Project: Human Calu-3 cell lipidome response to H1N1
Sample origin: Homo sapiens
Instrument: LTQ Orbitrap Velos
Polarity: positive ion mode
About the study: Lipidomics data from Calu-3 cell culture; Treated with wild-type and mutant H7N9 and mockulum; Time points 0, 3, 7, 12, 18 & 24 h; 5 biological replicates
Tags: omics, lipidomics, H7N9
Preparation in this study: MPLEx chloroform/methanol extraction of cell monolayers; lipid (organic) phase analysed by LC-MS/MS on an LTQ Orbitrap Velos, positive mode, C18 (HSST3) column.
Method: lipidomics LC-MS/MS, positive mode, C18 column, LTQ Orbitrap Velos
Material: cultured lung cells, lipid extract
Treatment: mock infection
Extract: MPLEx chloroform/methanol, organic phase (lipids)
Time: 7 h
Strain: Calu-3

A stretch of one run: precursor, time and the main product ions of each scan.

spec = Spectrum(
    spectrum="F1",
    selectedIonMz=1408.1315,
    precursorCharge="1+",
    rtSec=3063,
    MZ=[888.648,887.689,886.747,718.696,717.699,705.623,704.644,703.627,686.722,685.659],
    I=[0.33,0.68,0.48,0.05,0.04,0.37,1.00,0.75,0.03,0.02]
)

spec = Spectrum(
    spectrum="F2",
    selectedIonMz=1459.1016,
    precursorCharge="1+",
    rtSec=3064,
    MZ=[939.652,770.603,756.584,717.651,703.608],
    I=[1.00,0.08,0.82,0.04,0.53]
)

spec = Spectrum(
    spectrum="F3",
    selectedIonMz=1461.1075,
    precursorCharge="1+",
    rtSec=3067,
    MZ=[1401.197,941.676,940.646,939.675,772.675,771.684,770.687,758.655,757.618,756.617,718.632,717.719,705.627,704.636,703.606,686.672],
    I=[0.02,0.28,1.00,0.72,0.02,0.10,0.06,0.18,0.79,0.62,0.03,0.03,0.09,0.47,0.45,0.03]
)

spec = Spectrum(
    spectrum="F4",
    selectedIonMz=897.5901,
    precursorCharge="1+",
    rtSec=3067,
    MZ=[879.789,844.174,810.996,809.440,774.040,768.968,723.592,722.899,712.562,679.544,676.429,655.845,637.686,614.483,573.799,558.433,515.240,283.109],
    I=[0.10,0.08,0.09,0.04,0.06,0.04,0.05,0.05,0.08,0.07,0.08,0.09,1.00,0.09,0.07,0.10,0.05,0.10]
)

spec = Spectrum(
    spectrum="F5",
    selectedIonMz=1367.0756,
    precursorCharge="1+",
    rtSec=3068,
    MZ=[886.780,847.618,717.671,703.649,678.587,664.592],
    I=[0.05,0.69,0.04,0.50,0.07,1.00]
)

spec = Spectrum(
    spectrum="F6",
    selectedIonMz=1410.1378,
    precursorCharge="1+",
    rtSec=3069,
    MZ=[1351.046,890.770,889.700,888.696,887.704,886.792,746.644,720.671,719.764,707.591,706.601,705.622,704.645,703.649,688.758,687.668,686.671],
    I=[0.04,0.33,0.77,0.75,0.25,0.12,0.03,0.02,0.03,0.33,0.81,1.00,0.84,0.32,0.02,0.02,0.03]
)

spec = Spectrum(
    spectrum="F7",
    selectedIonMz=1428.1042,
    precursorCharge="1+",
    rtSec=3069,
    MZ=[726.550,725.546,667.478,666.474,543.486,542.483,198.086,184.071,146.980],
    I=[0.22,0.25,0.77,1.00,0.66,0.88,0.05,0.05,0.12]
)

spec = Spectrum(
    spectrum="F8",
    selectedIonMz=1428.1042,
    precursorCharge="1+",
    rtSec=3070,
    MZ=[726.600,725.609,717.586,667.522,666.522,543.612,542.485],
    I=[0.52,1.00,0.03,0.14,0.41,0.09,0.19]
)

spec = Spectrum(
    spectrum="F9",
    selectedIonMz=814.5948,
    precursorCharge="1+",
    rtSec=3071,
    MZ=[805.030,796.846,785.349,784.524,755.476,721.514,716.637,631.605,629.721,596.492,574.387,544.453,524.388,511.483,488.374,289.118,251.053,183.983],
    I=[0.61,0.63,0.19,0.26,0.96,0.29,0.28,0.87,0.42,0.51,0.38,0.15,0.50,0.16,0.18,0.15,0.22,1.00]
)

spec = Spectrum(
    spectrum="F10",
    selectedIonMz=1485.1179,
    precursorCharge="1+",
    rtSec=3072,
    MZ=[965.651,964.643,963.644,796.646,782.577,781.609,780.586,717.582,704.638,703.606],
    I=[1.00,0.17,0.10,0.08,0.81,0.11,0.10,0.02,0.07,0.53]
)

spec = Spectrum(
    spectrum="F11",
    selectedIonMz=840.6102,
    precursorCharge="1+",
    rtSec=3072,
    MZ=[824.239,823.447,822.646,793.638,785.575,782.660,781.638,780.380,699.547,655.567,654.786,653.596,628.716,627.631,577.392,510.418,481.007,184.106],
    I=[0.05,0.11,1.00,0.07,0.05,0.18,0.51,0.07,0.12,0.51,0.13,0.05,0.05,0.39,0.07,0.05,0.06,0.56]
)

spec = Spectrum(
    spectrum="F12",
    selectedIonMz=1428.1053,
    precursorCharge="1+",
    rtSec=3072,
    MZ=[725.546,666.474,542.483,520.502,198.086,146.980],
    I=[0.27,1.00,0.85,0.02,0.03,0.07]
)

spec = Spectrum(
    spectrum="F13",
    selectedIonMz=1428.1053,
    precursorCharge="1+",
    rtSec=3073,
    MZ=[725.603,717.615,666.534,542.524],
    I=[1.00,0.02,0.31,0.17]
)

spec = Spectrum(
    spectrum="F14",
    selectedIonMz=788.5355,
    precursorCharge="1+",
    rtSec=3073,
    MZ=[771.761,770.595,753.347,745.784,729.510,728.618,647.558,605.651,603.642,587.674,524.452,522.529,385.448,186.079,184.957,183.994],
    I=[0.04,0.29,0.03,0.03,0.06,0.04,0.63,0.06,0.75,0.03,0.02,0.08,0.03,0.03,0.03,1.00]
)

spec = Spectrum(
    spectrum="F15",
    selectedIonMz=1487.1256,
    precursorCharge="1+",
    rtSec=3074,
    MZ=[1427.182,967.637,966.662,965.644,886.765,798.641,797.613,796.615,784.611,783.615,782.639,718.624,717.580,705.579,704.602,703.614,686.691,685.718],
    I=[0.02,0.31,1.00,0.58,0.02,0.02,0.07,0.05,0.20,0.69,0.54,0.02,0.03,0.09,0.38,0.39,0.02,0.02]
)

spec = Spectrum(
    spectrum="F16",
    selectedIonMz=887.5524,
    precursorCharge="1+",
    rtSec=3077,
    MZ=[870.636,869.685,828.470,826.821,805.701,786.904,772.987,756.568,704.642,703.583,628.679,627.651,626.694,623.246,605.450,576.866,283.210,184.099],
    I=[0.05,0.19,0.29,0.05,0.08,0.05,0.05,0.14,0.50,0.11,0.05,1.00,0.10,0.04,0.06,0.07,0.11,0.22]
)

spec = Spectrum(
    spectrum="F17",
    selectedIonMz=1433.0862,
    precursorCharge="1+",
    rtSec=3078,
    MZ=[914.431,913.584,886.719,744.671,730.568,728.661,727.759,717.679,703.601,685.751],
    I=[0.02,1.00,0.02,0.11,0.71,0.03,0.02,0.03,0.57,0.03]
)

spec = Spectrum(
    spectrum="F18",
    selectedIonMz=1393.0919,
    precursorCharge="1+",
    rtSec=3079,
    MZ=[886.701,873.693,872.538,793.722,717.557,704.696,703.621,691.635,690.623,689.906],
    I=[0.04,0.77,0.05,0.02,0.05,0.11,0.52,0.02,1.00,0.09]
)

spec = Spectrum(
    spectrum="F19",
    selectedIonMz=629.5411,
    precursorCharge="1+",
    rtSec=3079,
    MZ=[161.131,149.130,147.115,137.131,135.115,133.099,123.115,121.100,119.084,111.116,109.100,107.084,105.069,97.100,97.064,95.084,93.069,91.053],
    I=[0.07,0.12,0.08,0.07,0.33,0.12,0.22,0.45,0.12,0.09,0.54,0.27,0.11,0.28,0.08,1.00,0.32,0.14]
)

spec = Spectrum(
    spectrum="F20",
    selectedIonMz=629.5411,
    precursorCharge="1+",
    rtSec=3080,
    MZ=[611.563,573.655,555.667,537.553,365.303,347.267,345.337,343.388,342.314,341.229,339.225,291.303,273.217,265.214,247.111,191.133,177.116,149.140],
    I=[0.04,0.06,0.09,0.06,0.04,0.32,0.08,0.31,0.34,0.15,1.00,0.15,0.13,0.12,0.08,0.05,0.06,0.07]
)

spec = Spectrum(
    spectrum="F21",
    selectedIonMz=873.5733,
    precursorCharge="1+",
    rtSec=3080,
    MZ=[722.554,713.936,688.613,646.134,613.551,591.528,319.307,283.015,261.924,261.033,231.017,222.011,195.219,185.074,184.071,150.147,147.975,104.106],
    I=[0.03,0.03,0.03,0.03,0.05,0.12,0.03,0.59,0.03,0.06,0.03,0.14,0.03,0.10,1.00,0.03,0.03,0.03]
)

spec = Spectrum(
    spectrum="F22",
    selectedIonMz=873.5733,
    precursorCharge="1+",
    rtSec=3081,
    MZ=[855.625,821.789,814.643,786.622,770.805,690.970,688.916,688.266,671.330,613.688,561.044,503.968,493.546,460.850,388.076,371.231,325.336,283.050],
    I=[0.20,0.06,0.09,0.16,0.11,0.20,0.13,0.14,0.05,1.00,0.05,0.08,0.12,0.09,0.07,0.06,0.07,0.21]
)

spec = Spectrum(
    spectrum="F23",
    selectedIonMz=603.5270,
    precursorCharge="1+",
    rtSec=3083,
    MZ=[603.526,341.301,313.269,265.249,247.239,163.146,149.130,137.131,135.115,133.100,123.115,121.100,111.116,109.100,107.084,97.100,95.084,93.069],
    I=[1.00,0.42,0.10,0.21,0.09,0.08,0.14,0.12,0.26,0.08,0.26,0.31,0.14,0.49,0.12,0.29,0.74,0.14]
)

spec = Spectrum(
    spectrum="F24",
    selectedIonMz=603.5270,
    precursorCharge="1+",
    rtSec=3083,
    MZ=[603.522,529.515,341.254,339.258,321.303,319.255,313.275,267.241,265.176,263.251,247.190,245.146],
    I=[0.33,0.03,1.00,0.06,0.05,0.04,0.17,0.03,0.15,0.03,0.03,0.06]
)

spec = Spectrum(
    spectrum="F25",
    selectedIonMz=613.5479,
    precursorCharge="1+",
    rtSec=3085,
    MZ=[595.386,589.893,495.682,373.288,371.361,357.104,356.211,353.389,345.253,297.299,281.265,271.227,263.225,231.165,183.173,169.142,151.128,141.037],
    I=[0.35,0.11,0.12,0.63,0.75,0.14,0.16,0.14,0.13,0.41,1.00,0.28,0.44,0.19,0.18,0.16,0.17,0.30]
)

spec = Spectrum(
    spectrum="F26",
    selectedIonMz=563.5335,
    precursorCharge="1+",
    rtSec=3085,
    MZ=[545.535,517.727,449.899,415.338,323.286,265.248,149.130,139.111,137.130,135.115,123.115,121.100,111.116,109.100,107.084,97.100,95.084,93.069],
    I=[0.09,0.05,0.05,0.05,0.05,0.14,0.16,0.08,0.07,0.26,0.21,0.30,0.46,0.48,0.09,1.00,0.53,0.08]
)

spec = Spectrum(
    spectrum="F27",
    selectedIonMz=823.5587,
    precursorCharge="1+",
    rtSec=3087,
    MZ=[814.449,805.618,791.686,788.551,767.353,765.498,764.507,724.082,720.618,704.370,683.427,640.520,629.703,449.255,405.488,302.058,299.075,184.079],
    I=[0.07,0.15,0.06,0.07,0.08,0.11,1.00,0.05,0.10,0.07,0.05,0.14,0.06,0.05,0.08,0.06,0.05,0.15]
)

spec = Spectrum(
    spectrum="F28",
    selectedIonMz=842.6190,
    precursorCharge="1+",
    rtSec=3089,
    MZ=[824.767,810.678,798.796,796.598,784.731,783.585,782.497,759.006,745.650,744.801,684.527,657.628,646.628,617.566,560.299,559.297,283.291,184.049],
    I=[0.71,0.15,0.10,0.24,0.69,1.00,0.24,0.13,0.14,0.14,0.13,0.42,0.12,0.52,0.09,0.10,0.13,0.52]
)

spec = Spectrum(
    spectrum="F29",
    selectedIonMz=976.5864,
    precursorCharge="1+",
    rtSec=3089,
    MZ=[960.466,959.635,958.638,928.749,897.706,892.829,887.977,793.831,792.985,783.816,731.716,720.731,717.539,476.453,376.366,323.156,272.867,272.193],
    I=[0.28,1.00,0.71,0.22,0.57,0.51,0.14,0.19,0.19,0.16,0.18,0.33,0.19,0.31,0.20,0.22,0.18,0.16]
)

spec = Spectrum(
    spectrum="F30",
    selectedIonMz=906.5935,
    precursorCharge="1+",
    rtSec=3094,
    MZ=[890.004,888.779,867.800,848.678,847.816,846.595,845.746,829.098,769.578,723.497,626.372,622.383,504.412,502.396,388.080,322.131,287.144,184.041],
    I=[0.28,0.47,0.13,0.42,1.00,0.56,0.33,0.13,0.14,0.18,0.26,0.14,0.16,0.18,0.39,0.13,0.16,0.19]
)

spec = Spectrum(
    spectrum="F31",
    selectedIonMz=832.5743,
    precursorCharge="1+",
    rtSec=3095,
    MZ=[814.749,773.637,745.648,649.692,570.562,429.336,183.996],
    I=[0.06,0.13,0.12,0.04,0.03,0.03,1.00]
)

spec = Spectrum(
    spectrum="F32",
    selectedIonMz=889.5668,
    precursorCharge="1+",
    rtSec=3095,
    MZ=[886.435,872.518,871.521,853.538,830.573,829.695,804.721,789.693,719.685,706.574,705.126,647.845,629.608,623.659,605.389,583.242,563.595,529.483],
    I=[0.08,0.11,0.56,0.12,0.33,0.12,0.26,0.09,0.08,0.08,0.08,0.12,1.00,0.12,0.12,0.09,0.11,0.12]
)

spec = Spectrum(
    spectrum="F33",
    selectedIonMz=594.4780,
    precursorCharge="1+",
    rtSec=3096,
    MZ=[594.478,184.071,124.998,104.106],
    I=[0.30,0.21,0.04,1.00]
)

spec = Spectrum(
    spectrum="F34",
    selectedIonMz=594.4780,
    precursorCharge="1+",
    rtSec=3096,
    MZ=[586.333,576.548,559.775,539.304,538.403,537.432,510.603,493.592,425.299,418.453,372.014,325.850,267.256,264.191,252.200,213.057,165.080,138.095],
    I=[0.68,0.88,0.69,0.22,0.24,1.00,0.86,0.43,0.23,0.58,0.26,0.51,0.21,0.32,0.37,0.20,0.48,0.31]
)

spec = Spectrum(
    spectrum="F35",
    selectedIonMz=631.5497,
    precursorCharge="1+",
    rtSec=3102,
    MZ=[631.548,164.149,163.146,135.115,123.115,122.103,121.100,110.103,109.100,108.087,107.084,105.069,97.100,96.088,95.084,94.072,93.069,91.053],
    I=[1.00,0.12,0.17,0.14,0.15,0.10,0.26,0.16,0.35,0.10,0.28,0.09,0.15,0.21,0.56,0.14,0.38,0.12]
)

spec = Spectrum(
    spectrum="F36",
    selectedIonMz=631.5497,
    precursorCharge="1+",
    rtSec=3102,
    MZ=[613.584,575.637,557.638,347.315,346.330,345.266,342.221,341.254,340.317,339.267,328.279,291.274,290.302,289.294,268.257,265.271,164.041,163.186],
    I=[0.29,0.18,0.15,0.61,1.00,0.37,0.11,0.52,0.88,0.43,0.11,0.11,0.16,0.17,0.16,0.12,0.13,0.14]
)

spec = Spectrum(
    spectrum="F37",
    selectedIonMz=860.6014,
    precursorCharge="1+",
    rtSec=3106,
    MZ=[801.534,677.542,675.513,653.543,262.047,207.995,186.074,185.074,184.071],
    I=[0.04,0.04,0.02,0.03,0.22,0.13,0.04,0.12,1.00]
)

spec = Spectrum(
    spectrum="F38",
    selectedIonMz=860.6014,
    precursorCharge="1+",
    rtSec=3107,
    MZ=[842.698,828.736,805.687,801.657,773.633,762.723,760.507,675.676,653.804,636.801,601.129,594.381,565.718,495.498,265.030,262.003,207.991,183.992],
    I=[0.61,0.10,0.07,1.00,0.31,0.19,0.09,0.49,0.11,0.08,0.07,0.09,0.08,0.07,0.16,0.32,0.07,0.17]
)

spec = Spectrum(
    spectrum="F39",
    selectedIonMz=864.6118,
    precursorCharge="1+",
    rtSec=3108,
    MZ=[846.730,826.627,809.374,808.601,805.665,804.596,783.459,763.704,724.687,681.475,676.938,665.568,517.132,504.260,500.199,485.234,464.372,292.101],
    I=[0.50,0.36,0.20,0.52,0.37,1.00,0.16,0.23,0.22,0.27,0.17,0.33,0.17,0.23,0.16,0.25,0.17,0.25]
)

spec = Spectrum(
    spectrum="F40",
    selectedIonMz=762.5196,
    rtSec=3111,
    MZ=[744.680,743.580,703.590,621.756,579.603,577.535,508.387,185.103,184.003],
    I=[0.12,0.04,0.18,0.04,0.03,0.74,0.04,0.06,1.00]
)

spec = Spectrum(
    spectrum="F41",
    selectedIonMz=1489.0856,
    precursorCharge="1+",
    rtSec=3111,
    MZ=[1430.124,1429.078,966.627,965.681,889.637,797.587,796.599,783.566,782.606,744.599,721.599,720.606,707.569,706.567],
    I=[0.04,0.03,0.03,0.06,0.03,0.06,0.14,0.33,1.00,0.03,0.03,0.12,0.20,0.74]
)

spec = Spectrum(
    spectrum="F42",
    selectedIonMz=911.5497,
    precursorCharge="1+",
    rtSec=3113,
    MZ=[669.562,652.551,651.572,629.591,282.956],
    I=[0.07,0.03,1.00,0.24,0.53]
)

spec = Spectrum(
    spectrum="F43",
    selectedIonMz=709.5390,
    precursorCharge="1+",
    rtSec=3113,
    MZ=[187.079,186.075,185.074,184.071,124.998],
    I=[0.04,0.28,0.35,1.00,0.03]
)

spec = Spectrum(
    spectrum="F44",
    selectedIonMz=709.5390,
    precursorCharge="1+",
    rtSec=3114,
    MZ=[692.569,691.448,651.513,585.471,497.465,187.013,186.043,184.995,184.009],
    I=[0.02,0.05,0.06,0.02,0.03,0.07,0.34,0.41,1.00]
)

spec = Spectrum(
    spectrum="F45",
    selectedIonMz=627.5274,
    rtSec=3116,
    MZ=[627.526,395.310,341.301,267.265,203.177,147.115,133.099,131.084,123.115,121.100,119.084,109.100,107.084,105.069,97.100,95.084,93.069,91.053],
    I=[0.73,0.09,1.00,0.06,0.19,0.06,0.12,0.06,0.08,0.06,0.16,0.12,0.06,0.10,0.08,0.20,0.06,0.10]
)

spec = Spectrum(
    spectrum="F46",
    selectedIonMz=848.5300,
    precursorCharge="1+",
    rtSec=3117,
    MZ=[649.508,627.526,341.301,222.011,124.035,120.965],
    I=[0.17,0.06,0.04,1.00,0.06,0.17]
)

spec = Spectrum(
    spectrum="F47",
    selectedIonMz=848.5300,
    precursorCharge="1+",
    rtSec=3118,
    MZ=[748.446,747.578,649.575,627.617,221.995],
    I=[0.02,0.82,0.77,0.18,1.00]
)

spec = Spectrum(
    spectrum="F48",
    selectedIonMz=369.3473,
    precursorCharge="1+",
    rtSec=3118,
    MZ=[369.347,287.270,259.239,257.223,243.207,233.223,215.176,203.177,189.161,175.146,161.130,149.131,147.115,135.115,123.115,121.100,109.100,95.084],
    I=[1.00,0.07,0.09,0.07,0.09,0.06,0.09,0.07,0.08,0.11,0.23,0.10,0.23,0.18,0.07,0.06,0.13,0.10]
)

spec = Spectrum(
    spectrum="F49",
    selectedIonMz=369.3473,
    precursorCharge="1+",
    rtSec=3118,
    MZ=[364.230,281.095,271.215,259.248,257.201,233.226,229.280,215.138,193.084,189.123,175.124,151.121,149.087,147.004,135.157,109.030],
    I=[0.09,0.20,0.21,1.00,0.17,0.54,0.64,0.27,0.37,0.21,0.74,0.34,0.15,0.24,0.36,0.19]
)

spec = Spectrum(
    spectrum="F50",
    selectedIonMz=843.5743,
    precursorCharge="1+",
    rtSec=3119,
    MZ=[661.414,264.265,222.011,184.071,116.070],
    I=[0.10,0.22,0.05,1.00,0.02]
)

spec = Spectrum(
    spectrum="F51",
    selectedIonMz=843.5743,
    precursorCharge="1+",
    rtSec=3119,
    MZ=[826.876,825.879,812.461,802.469,785.565,782.697,704.519,687.367,661.416,593.241,562.121,552.506,520.633,506.239,504.696,502.651,264.271,184.065],
    I=[0.44,0.21,0.19,0.15,0.18,0.22,0.14,0.16,0.79,0.13,0.14,0.18,0.59,0.21,0.20,0.94,1.00,0.26]
)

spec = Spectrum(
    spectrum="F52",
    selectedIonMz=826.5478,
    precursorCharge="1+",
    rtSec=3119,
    MZ=[488.276,487.273,460.245,459.242,390.301,389.297,368.319,367.316,362.272,361.265,340.288,339.285,223.015,222.010,195.000,184.071,120.965],
    I=[0.19,0.14,0.21,0.20,0.04,0.03,0.28,0.25,0.03,0.03,0.28,0.30,0.03,0.17,0.05,1.00,0.39]
)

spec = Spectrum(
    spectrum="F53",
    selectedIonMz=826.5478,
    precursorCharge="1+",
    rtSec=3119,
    MZ=[808.722,798.937,784.906,782.949,771.627,769.384,740.371,674.255,637.583,605.467,560.587,488.737,487.415,486.370,482.193,460.206,221.994,184.018],
    I=[0.17,0.37,0.21,0.59,0.36,0.25,0.54,0.34,0.80,0.62,0.42,0.24,0.88,0.60,0.21,0.81,0.34,1.00]
)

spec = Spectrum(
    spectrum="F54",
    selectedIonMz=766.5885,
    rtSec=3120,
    MZ=[766.582,748.736,723.505,722.620,708.528,707.544,669.644,640.067,631.612,626.740,625.457,584.512,583.514,475.353,401.266,341.294,293.350,183.982],
    I=[0.22,0.07,0.04,0.04,0.22,1.00,0.04,0.04,0.18,0.05,0.92,0.05,0.17,0.03,0.05,0.03,0.10,0.35]
)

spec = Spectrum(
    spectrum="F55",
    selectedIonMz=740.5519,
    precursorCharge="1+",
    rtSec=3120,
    MZ=[722.493,681.625,680.852,679.512,599.545,185.118,184.021],
    I=[0.02,0.09,0.04,0.02,0.26,0.03,1.00]
)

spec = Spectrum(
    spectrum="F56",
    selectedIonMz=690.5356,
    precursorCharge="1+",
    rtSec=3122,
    MZ=[672.402,646.412,645.734,627.567,566.480,529.252,523.682,482.340,350.151,184.070],
    I=[0.15,0.07,0.14,0.05,0.18,0.40,0.08,0.05,0.07,1.00]
)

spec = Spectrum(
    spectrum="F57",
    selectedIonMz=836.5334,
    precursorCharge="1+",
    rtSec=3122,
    MZ=[827.226,818.676,813.404,793.706,749.624,738.887,713.671,651.672,649.337,629.737,568.375,552.221,517.339,508.287,507.212,472.865,442.272,184.069],
    I=[0.21,1.00,0.21,0.12,0.19,0.12,0.11,0.65,0.12,0.17,0.08,0.11,0.09,0.06,0.13,0.07,0.15,0.69]
)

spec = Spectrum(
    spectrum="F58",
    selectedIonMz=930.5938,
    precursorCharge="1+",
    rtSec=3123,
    MZ=[913.826,912.686,911.796,894.915,871.705,870.535,867.852,800.681,771.721,768.659,688.300,670.443,629.721,618.490,562.297,504.386,300.914,299.172],
    I=[0.89,1.00,0.82,0.37,0.26,0.67,0.33,0.23,0.24,0.25,0.32,0.38,0.24,0.21,0.21,0.22,0.31,0.30]
)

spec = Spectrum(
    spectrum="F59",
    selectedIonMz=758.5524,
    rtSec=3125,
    MZ=[740.595,722.854,714.875,700.708,622.367,517.760,498.358,477.354,186.086,185.123,184.036],
    I=[0.07,0.03,0.05,0.03,0.05,0.03,0.02,0.04,0.08,0.10,1.00]
)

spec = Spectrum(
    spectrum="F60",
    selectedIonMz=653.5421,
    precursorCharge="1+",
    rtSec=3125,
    MZ=[653.541,341.301,203.177,147.115,145.099,133.099,131.084,123.115,121.100,119.084,117.069,109.100,107.084,105.069,97.100,95.084,93.069,91.053],
    I=[0.99,0.25,0.23,0.19,0.30,0.49,0.37,0.32,0.22,0.61,0.27,0.55,0.29,0.62,0.35,1.00,0.51,0.70]
)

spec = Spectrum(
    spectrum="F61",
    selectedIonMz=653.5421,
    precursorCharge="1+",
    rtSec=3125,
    MZ=[635.431,597.383,447.149,369.278,367.260,341.302,313.277,295.176,267.180,213.072,211.142,203.139,201.141,185.147,183.114,171.052,169.049,145.115],
    I=[0.09,0.11,0.26,0.31,0.20,1.00,0.09,0.12,0.13,0.10,0.07,0.07,0.07,0.07,0.07,0.08,0.08,0.07]
)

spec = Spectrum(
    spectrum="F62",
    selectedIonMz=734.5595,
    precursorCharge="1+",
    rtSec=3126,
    MZ=[716.553,496.372,185.057,183.940],
    I=[0.03,0.02,0.11,1.00]
)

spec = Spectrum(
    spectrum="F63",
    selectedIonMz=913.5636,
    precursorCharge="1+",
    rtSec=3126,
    MZ=[653.532,631.548,630.545,341.301,313.249,285.020,284.019,283.015,265.004,203.050,184.071,95.084],
    I=[0.07,0.15,0.05,0.04,0.02,0.17,0.28,1.00,0.04,0.02,0.14,0.02]
)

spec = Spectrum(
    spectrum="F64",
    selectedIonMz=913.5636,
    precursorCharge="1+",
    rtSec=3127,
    MZ=[671.736,670.706,653.609,652.578,651.572,631.620,630.621,629.633,369.370,341.297,285.010,284.014,283.004],
    I=[0.04,0.04,1.00,0.68,0.25,0.20,0.15,0.06,0.02,0.02,0.08,0.13,0.68]
)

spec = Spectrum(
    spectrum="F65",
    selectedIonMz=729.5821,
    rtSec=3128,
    MZ=[711.589,670.524,669.487,546.507,545.514,184.010],
    I=[0.13,1.00,0.63,0.14,0.09,0.79]
)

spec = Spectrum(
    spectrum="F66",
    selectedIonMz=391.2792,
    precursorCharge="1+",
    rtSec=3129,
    MZ=[373.286,286.034,279.167,261.148,257.192,219.265,167.106,149.064],
    I=[0.25,0.17,1.00,0.21,0.21,0.34,0.26,0.51]
)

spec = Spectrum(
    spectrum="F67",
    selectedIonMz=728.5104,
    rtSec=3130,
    MZ=[728.510,669.438,545.446,523.465,441.232,413.201,184.071,146.980],
    I=[0.41,0.67,0.87,0.47,0.03,0.03,0.69,1.00]
)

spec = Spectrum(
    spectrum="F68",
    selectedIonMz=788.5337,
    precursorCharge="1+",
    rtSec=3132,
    MZ=[770.605,729.634,708.981,691.534,690.673,664.652,647.802,603.746,550.556,549.611,528.823,526.308,522.493,520.580,508.557,369.383,185.166,184.030],
    I=[0.28,0.07,0.05,0.05,0.36,0.06,0.24,0.71,0.05,0.05,0.04,0.05,0.04,0.05,0.04,0.06,0.05,1.00]
)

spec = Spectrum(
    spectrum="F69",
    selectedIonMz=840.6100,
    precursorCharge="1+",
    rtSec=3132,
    MZ=[823.657,822.688,804.800,782.679,781.647,755.620,742.883,739.596,721.828,658.011,655.679,654.668,653.710,572.625,523.585,512.584,237.962,184.026],
    I=[0.09,1.00,0.05,0.04,0.20,0.07,0.04,0.22,0.04,0.05,0.94,0.06,0.09,0.06,0.04,0.05,0.30,0.94]
)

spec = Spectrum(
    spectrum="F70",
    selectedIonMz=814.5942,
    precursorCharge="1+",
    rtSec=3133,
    MZ=[797.556,796.697,793.529,785.533,757.535,729.726,717.102,673.598,631.374,615.878,592.399,517.436,516.502,350.359,329.200,231.942,215.116,184.027],
    I=[0.22,0.64,0.12,0.15,0.23,1.00,0.08,0.38,0.16,0.34,0.09,0.09,0.13,0.10,0.24,0.06,0.06,1.00]
)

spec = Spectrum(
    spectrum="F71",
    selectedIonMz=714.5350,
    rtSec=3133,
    MZ=[714.532,695.684,675.477,664.682,654.399,570.319,508.139,503.260,485.581,443.188,351.163,263.245,183.974],
    I=[0.22,0.05,0.05,0.02,0.06,0.03,0.03,0.02,0.03,0.02,0.02,0.03,1.00]
)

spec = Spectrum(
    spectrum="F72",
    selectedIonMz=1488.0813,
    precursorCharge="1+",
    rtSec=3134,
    MZ=[1429.200,966.739,965.662,889.713,796.591,783.685,782.605,756.708,720.571,707.396,706.563],
    I=[0.04,0.03,0.07,0.04,0.14,0.04,1.00,0.02,0.11,0.04,0.73]
)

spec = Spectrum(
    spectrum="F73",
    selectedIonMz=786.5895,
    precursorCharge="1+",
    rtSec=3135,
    MZ=[768.563,743.503,727.511,674.647,663.560,645.583,614.655,601.568,592.643,522.317,504.392,194.919,185.997,184.997,184.007],
    I=[0.10,0.42,0.13,0.03,0.03,0.46,0.03,0.11,0.04,0.05,0.02,0.03,0.03,0.05,1.00]
)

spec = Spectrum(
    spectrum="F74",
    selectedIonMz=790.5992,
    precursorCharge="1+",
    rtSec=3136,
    MZ=[773.692,772.686,747.688,731.601,692.639,649.598,607.522,605.680,604.570,510.542,183.979],
    I=[0.02,0.20,0.03,0.12,0.03,0.20,0.02,0.23,0.02,0.03,1.00]
)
